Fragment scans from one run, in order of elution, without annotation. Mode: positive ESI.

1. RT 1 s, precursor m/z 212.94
69.083	5
83.108	6
90.942	5
111.103	7
121.096	22
137.169	14
140.972	42
143.143	6
153.846	9
156.980	24
161.056	15
166.888	23
168.918	10
177.080	90
181.122	10
184.864	37
189.812	33
195.068	100
208.872	55

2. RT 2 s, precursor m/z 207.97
79.993	12
89.101	6
104.922	13
112.139	3
122.160	5
123.985	21
126.097	23
128.104	3
148.117	100
151.982	39
162.012	6
164.041	5
180.044	54
185.015	28
189.944	42
197.848	5
198.792	8

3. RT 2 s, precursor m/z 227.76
80.968	25
92.963	21
95.070	35
102.092	10
104.863	13
109.097	32
123.087	8
127.896	9
135.031	66
135.962	16
140.089	9
149.058	28
160.020	15
167.106	30
174.198	12
174.968	18
184.238	12
186.156	11
191.187	31
192.076	57
204.915	22
209.268	100
210.269	15
211.070	28
215.772	30
216.772	20
222.980	36
226.017	18

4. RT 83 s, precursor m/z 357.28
129.940	3
156.019	4
198.109	3
212.165	2
222.281	3
223.153	4
224.117	6
225.103	9
239.147	5
242.057	5
254.126	100
255.161	3
261.235	3
267.135	2
268.087	7
286.176	10
293.177	3
298.071	12
339.212	3
341.980	5

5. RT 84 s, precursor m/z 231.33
83.952	44
85.057	10
86.077	8
101.924	3
125.997	64
128.047	12
130.077	100
144.097	4
153.897	25
171.949	97
187.115	5
189.077	25
199.202	2
202.977	3
207.888	2
213.094	17

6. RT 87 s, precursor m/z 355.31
155.174	4
168.109	6
176.154	4
183.028	7
190.187	10
192.066	5
196.164	10
210.170	7
212.089	11
216.119	7
220.116	6
222.166	6
224.113	7
234.107	5
236.038	55
237.171	14
242.094	100
248.178	6
252.227	4
266.150	73
281.138	14
284.200	13
287.114	78
291.206	18
296.089	44
301.205	12
337.167	16
340.131	16

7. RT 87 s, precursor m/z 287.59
197.059	3
200.155	3
211.074	11
220.015	3
228.199	5
234.810	9
241.091	7
244.767	6
247.908	5
249.131	4
255.054	12
256.803	5
259.017	17
263.817	100
264.846	17
269.064	22
270.069	9
271.018	6
272.090	19
273.295	5
275.039	8
276.096	9
277.776	4
281.339	33
282.145	14
282.816	21
283.989	5
284.749	5

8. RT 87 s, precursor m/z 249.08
170.941	2
189.001	10
202.789	2
213.097	3
220.810	2
225.742	100
231.034	15

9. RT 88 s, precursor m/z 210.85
80.042	13
105.080	9
133.164	13
138.947	12
145.908	10
149.093	9
154.933	23
160.889	24
162.988	16
164.179	18
165.071	17
167.132	10
169.073	8
174.994	11
178.097	16
182.816	20
190.891	45
192.191	29
193.048	100
195.200	22
196.099	47
200.786	74
205.887	50

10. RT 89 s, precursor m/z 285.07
146.904	3
196.100	5
223.010	3
226.137	4
237.962	3
240.775	6
241.946	2
242.911	3
249.070	2
256.724	10
258.211	7
261.178	17
261.829	100
267.021	33
268.135	2
270.162	38
273.754	6
274.763	7
275.797	4
276.943	4
278.067	5
278.968	18
279.728	31
283.235	3

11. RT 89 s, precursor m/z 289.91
174.911	16
186.096	20
198.801	12
203.987	13
212.202	24
213.868	16
216.261	10
230.040	94
231.201	52
240.209	10
244.153	12
244.936	15
257.079	10
258.063	22
259.266	14
259.995	11
260.828	14
261.757	23
266.776	100
268.193	9
268.850	11
272.089	30
274.179	83
275.078	27
275.718	66
279.730	21

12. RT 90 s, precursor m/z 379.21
217.086	17
222.123	10
224.138	3
248.103	3
266.022	13
276.074	3
291.108	3
298.224	2
307.849	4
317.133	6
335.108	19
347.131	100
350.715	2
352.752	4
355.829	6
361.128	64
372.739	5

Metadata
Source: Okeania hirsuta
Project: Cyanobacteria, Okeania hirsuta
